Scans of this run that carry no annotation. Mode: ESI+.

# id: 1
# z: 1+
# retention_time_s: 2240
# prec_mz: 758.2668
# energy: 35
287.1524[999]
288.0756[581]
301.1119[27]
305.9644[19]
312.2462[49]
346.0277[49]
347.9489[17]
415.1205[71]
431.2808[23]
513.0748[33]
580.2474[21]
609.8831[26]
626.4571[65]
644.7495[59]
692.5314[46]
713.7891[88]
729.4143[54]
740.4226[34]

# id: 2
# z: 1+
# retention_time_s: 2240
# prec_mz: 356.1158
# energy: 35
162.9990[58]
164.0363[23]
203.0910[18]
236.0400[11]
249.2085[13]
251.7153[10]
320.1046[226]
320.9595[17]
338.0404[999]
339.0346[13]

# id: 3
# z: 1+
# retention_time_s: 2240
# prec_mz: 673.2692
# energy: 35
328.1707[237]
345.1740[617]
425.1191[361]
427.1294[361]
449.3768[332]
455.7023[191]
465.1577[368]
487.1599[199]
497.3701[416]
508.3040[361]
541.4332[373]
544.1179[530]
552.4330[400]
566.0799[241]
594.8942[618]
610.2184[225]
655.3611[999]
656.1255[229]

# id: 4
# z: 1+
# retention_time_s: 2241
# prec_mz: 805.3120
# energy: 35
273.1441[507]
275.1893[286]
328.3110[148]
441.2567[161]
455.4385[450]
524.4911[475]
557.1997[259]
569.4294[153]
575.5844[172]
600.0519[205]
673.4984[446]
713.8214[373]
715.2472[165]
719.3713[176]
722.1546[571]
731.1445[271]
761.3207[166]
792.9569[999]

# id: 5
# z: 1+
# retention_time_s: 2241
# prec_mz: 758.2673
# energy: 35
287.1463[999]
288.1248[647]
348.4256[101]
391.2169[115]
403.0791[60]
457.0734[64]
468.1605[61]
488.0212[107]
509.3826[237]
514.4521[140]
516.4176[370]
596.2285[313]
612.2796[84]
620.7349[145]
623.7778[153]
710.5659[300]
714.3135[200]
724.6418[72]

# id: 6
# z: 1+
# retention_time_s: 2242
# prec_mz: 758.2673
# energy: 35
286.9717[729]
288.0799[999]
289.2342[311]
295.0094[144]
380.1042[98]
414.4706[127]
464.9720[115]
485.4521[260]
503.7003[154]
560.4051[202]
594.4866[102]
628.9557[251]
652.4890[112]
667.4759[198]
704.9496[98]
723.6581[170]
727.1318[107]
741.4839[709]

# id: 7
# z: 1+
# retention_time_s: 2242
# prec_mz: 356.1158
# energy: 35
162.9338[47]
164.0037[13]
248.9186[10]
320.1241[192]
338.0257[999]

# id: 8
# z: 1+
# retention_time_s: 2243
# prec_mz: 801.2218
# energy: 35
271.1040[999]

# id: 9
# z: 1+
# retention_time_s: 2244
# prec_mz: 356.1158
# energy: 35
163.1010[21]
320.0981[199]
338.0286[999]

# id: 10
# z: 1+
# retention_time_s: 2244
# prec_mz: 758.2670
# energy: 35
261.2032[336]
287.1552[852]
288.1106[630]
289.1271[477]
371.3898[274]
379.0413[277]
433.5229[272]
451.4763[278]
516.2752[329]
557.7304[255]
573.3860[401]
651.0223[270]
716.4289[462]
723.4811[999]
734.2042[365]
740.7873[967]
741.4078[727]
743.7466[322]

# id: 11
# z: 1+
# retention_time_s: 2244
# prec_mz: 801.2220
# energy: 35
271.0927[999]

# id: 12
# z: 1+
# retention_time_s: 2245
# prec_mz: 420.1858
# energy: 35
132.9068[58]
145.0104[33]
149.9328[53]
174.9338[29]
205.1062[55]
222.9635[515]
239.9302[41]
240.8975[242]
252.8677[116]
258.3074[153]
258.9459[451]
270.0448[38]
270.9047[277]
276.9044[51]
288.0969[69]
294.2831[163]
295.0168[999]
401.8531[37]

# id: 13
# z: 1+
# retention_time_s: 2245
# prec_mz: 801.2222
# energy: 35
271.0963[999]

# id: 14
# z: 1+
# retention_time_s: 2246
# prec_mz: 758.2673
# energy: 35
281.2589[231]
287.2690[432]
288.2527[999]
289.0926[256]
370.9833[146]
459.4833[413]
483.0296[147]
503.2088[189]
511.3092[177]
583.9297[165]
596.4581[705]
597.4770[444]
625.3069[186]
636.9934[190]
638.2355[203]
715.5095[201]
740.3929[205]
741.5912[141]

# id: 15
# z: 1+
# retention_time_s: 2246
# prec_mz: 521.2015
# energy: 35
161.0909[118]
178.9741[86]
213.0183[142]
310.0363[104]
311.1860[253]
323.1476[269]
329.1558[107]
341.2200[332]
345.2482[999]
358.9274[404]
388.0256[132]
440.0079[94]
479.5781[95]
485.0633[78]
502.7405[412]
503.4006[530]
509.9447[110]
512.6049[167]

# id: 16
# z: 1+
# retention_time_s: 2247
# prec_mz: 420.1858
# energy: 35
127.0488[36]
132.9461[55]
149.9343[53]
175.0960[45]
205.0163[53]
223.0388[539]
239.9920[46]
240.8653[265]
252.9108[85]
258.0924[148]
258.8270[559]
270.7603[275]
276.8726[66]
288.0753[72]
294.3058[191]
295.0709[999]
402.0057[64]
402.7190[312]

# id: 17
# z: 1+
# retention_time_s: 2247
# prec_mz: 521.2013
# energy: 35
160.9502[292]
163.0531[137]
291.0477[131]
311.0789[201]
322.9045[154]
329.2183[106]
340.0987[127]
341.0745[393]
343.2522[103]
345.1666[952]
350.9983[89]
358.2802[265]
359.0747[219]
476.2591[128]
477.4266[118]
490.9005[145]
502.4297[451]
503.2232[999]

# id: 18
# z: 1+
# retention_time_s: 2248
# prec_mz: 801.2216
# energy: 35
271.0991[999]
272.0536[133]

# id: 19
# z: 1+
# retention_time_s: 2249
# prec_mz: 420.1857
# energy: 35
132.9009[55]
150.0729[34]
174.9967[40]
204.9773[60]
217.0074[39]
223.0145[601]
235.0291[31]
239.9232[55]
240.9008[204]
252.8301[105]
258.7549[681]
270.2351[36]
270.8541[243]
288.1073[60]
295.0821[999]
401.3249[46]
401.9640[57]
402.7204[335]

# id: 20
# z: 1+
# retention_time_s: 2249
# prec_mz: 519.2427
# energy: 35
207.1111[153]
247.0729[210]
271.2198[383]
296.2653[122]
306.8319[933]
317.7988[185]
343.3746[261]
359.9491[143]
367.1061[179]
386.6860[225]
387.4409[193]
427.0393[133]
428.4270[110]
472.8245[267]
483.3347[227]
500.6872[312]
501.4150[999]
510.4861[185]

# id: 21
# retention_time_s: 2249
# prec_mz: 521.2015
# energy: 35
160.9429[181]
187.0951[219]
259.0067[179]
311.2062[248]
323.2406[445]
341.1964[744]
345.2564[648]
358.1266[294]
359.1851[249]
386.3951[221]
416.7387[176]
433.1213[186]
476.2418[178]
477.2476[378]
485.2447[369]
502.5529[999]
503.2109[632]
509.5013[304]

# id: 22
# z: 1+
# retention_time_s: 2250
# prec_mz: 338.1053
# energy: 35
182.0751[10]
233.0031[21]
248.0924[29]
256.1053[39]
260.1066[24]
274.1106[61]
292.1436[14]
302.1646[50]
320.0873[999]

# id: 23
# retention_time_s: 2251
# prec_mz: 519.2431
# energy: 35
247.0119[164]
271.0358[280]
307.1050[530]
339.0410[109]
343.3126[307]
355.3237[100]
357.1727[248]
366.8740[97]
386.8662[415]
387.9041[120]
389.1693[159]
461.9542[104]
473.4354[99]
483.3132[229]
490.5158[128]
491.1186[92]
500.3655[203]
501.2620[999]

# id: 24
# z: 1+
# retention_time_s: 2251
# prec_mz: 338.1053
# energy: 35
182.1259[11]
230.1830[15]
233.1405[17]
248.0924[31]
249.1246[13]
256.1566[35]
260.1519[19]
274.1476[53]
292.1276[20]
302.1351[41]
320.1380[999]

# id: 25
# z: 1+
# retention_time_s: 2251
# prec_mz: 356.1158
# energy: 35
137.0741[32]
162.9288[19]
164.0218[25]
203.1583[23]
211.0314[32]
252.1503[65]
274.9100[23]
282.0180[20]
285.1386[28]
300.1620[32]
301.2716[22]
310.7802[55]
313.3397[24]
320.1044[108]
321.1868[164]
325.3926[26]
338.1218[999]
339.0960[759]

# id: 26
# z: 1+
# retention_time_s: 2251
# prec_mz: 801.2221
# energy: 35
271.0668[999]
272.1406[158]

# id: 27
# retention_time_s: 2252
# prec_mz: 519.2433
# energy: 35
246.9761[550]
271.1276[235]
306.9540[999]
323.1120[99]
343.2358[200]
366.9695[155]
380.6791[112]
382.1213[116]
387.1269[166]
411.2300[106]
430.8413[112]
459.3188[119]
473.2100[104]
475.5032[129]
483.4297[122]
500.0793[221]
501.2426[613]
509.8837[106]

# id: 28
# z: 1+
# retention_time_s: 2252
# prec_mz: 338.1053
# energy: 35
215.0567[10]
230.0727[17]
233.1440[14]
248.1118[38]
256.1277[34]
260.1513[23]
274.1218[58]
292.1810[12]
302.1476[48]
320.1197[999]

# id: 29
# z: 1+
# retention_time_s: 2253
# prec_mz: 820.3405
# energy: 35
453.9110[163]
522.4124[171]
555.4323[148]
616.6046[173]
640.6219[181]
644.3659[278]
648.3898[184]
687.5961[279]
688.4185[290]
690.9739[177]
716.6235[158]
748.4345[248]
758.2262[319]
776.0840[290]
784.0614[177]
795.2939[181]
802.2750[999]
812.1601[171]

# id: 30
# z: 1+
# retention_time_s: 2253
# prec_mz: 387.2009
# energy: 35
138.9665[50]
149.0081[105]
161.0656[44]
167.0366[221]
189.2178[126]
193.0357[67]
207.0477[999]
210.9928[85]
224.8349[368]
267.2876[32]
323.1504[37]
343.2965[105]
351.0268[33]
355.2539[69]
368.3123[121]
369.1200[563]
370.2046[35]
377.9626[80]

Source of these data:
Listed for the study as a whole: Petroselinum crispum, blank sample
MS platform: LTQ-FT (Thermo Fisher Scientific)
Sample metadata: organism: Petroselinum crispum; cultivar: Paramount; treatment: cultivation shelf grown
Title: LC-MS analysis of parsley
Repository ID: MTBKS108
